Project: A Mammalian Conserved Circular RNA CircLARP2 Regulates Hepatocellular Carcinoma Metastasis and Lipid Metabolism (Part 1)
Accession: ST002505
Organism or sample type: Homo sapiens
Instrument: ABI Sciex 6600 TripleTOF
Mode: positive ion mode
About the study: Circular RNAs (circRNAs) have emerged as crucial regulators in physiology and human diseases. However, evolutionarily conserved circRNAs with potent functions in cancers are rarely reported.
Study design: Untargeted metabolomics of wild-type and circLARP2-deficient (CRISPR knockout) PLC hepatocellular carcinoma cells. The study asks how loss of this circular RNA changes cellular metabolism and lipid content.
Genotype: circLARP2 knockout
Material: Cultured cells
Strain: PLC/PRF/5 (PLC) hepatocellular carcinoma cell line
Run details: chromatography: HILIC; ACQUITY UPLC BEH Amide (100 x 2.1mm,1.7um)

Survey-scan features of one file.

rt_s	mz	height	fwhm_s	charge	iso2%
36	721.552	2.6e3	5	-	-
37	513.531	1.1e4	3	-	-
37	267.180	1.0e4	5	-	-
37	501.495	6.0e3	3	-	-
37	541.560	5.2e3	3	-	-
37	603.529	5.1e3	6	1	-
37	344.349	3.1e3	6	-	-
37	144.064	2.3e3	14	-	-
38	303.170	1.5e4	4	-	-
38	390.356	8.2e3	3	-	-
38	529.527	5.6e3	3	-	-
38	324.284	5.3e3	3	-	-
38	676.449	5.1e3	4	-	-
38	418.383	3.6e3	4	-	-
38	770.501	3.4e3	5	1	-
38	402.268	3.2e3	3	-	-
38	292.275	2.6e3	4	-	-
38	549.482	2.4e3	4	-	-
38	317.190	2.3e3	5	-	-
38	406.350	9.4e3	3	-	-
38	389.112	8.7e3	3	-	-
38	301.369	6.4e3	3	-	-
38	134.062	5.4e3	9	-	-
38	446.296	3.5e3	6	-	-
38	305.310	2.7e3	4	-	-
38	116.052	2.2e3	33	-	-
39	312.362	1.3e4	3	-	-
39	273.426	1.2e4	3	-	-
39	650.432	1.1e4	4	-	-
39	550.348	8.1e3	3	-	-
39	160.040	5.9e3	3	-	-
39	490.319	3.4e3	5	-	-
39	696.434	3.2e3	3	-	-
39	298.344	3.0e3	3	-	-
39	741.528	2.9e3	5	1	-
39	304.177	2.7e3	3	-	-
39	376.339	2.4e3	9	-	-
40	675.537	1.9e4	3	-	-
40	725.554	1.3e4	3	1	-
40	520.327	9.1e3	6	-	-
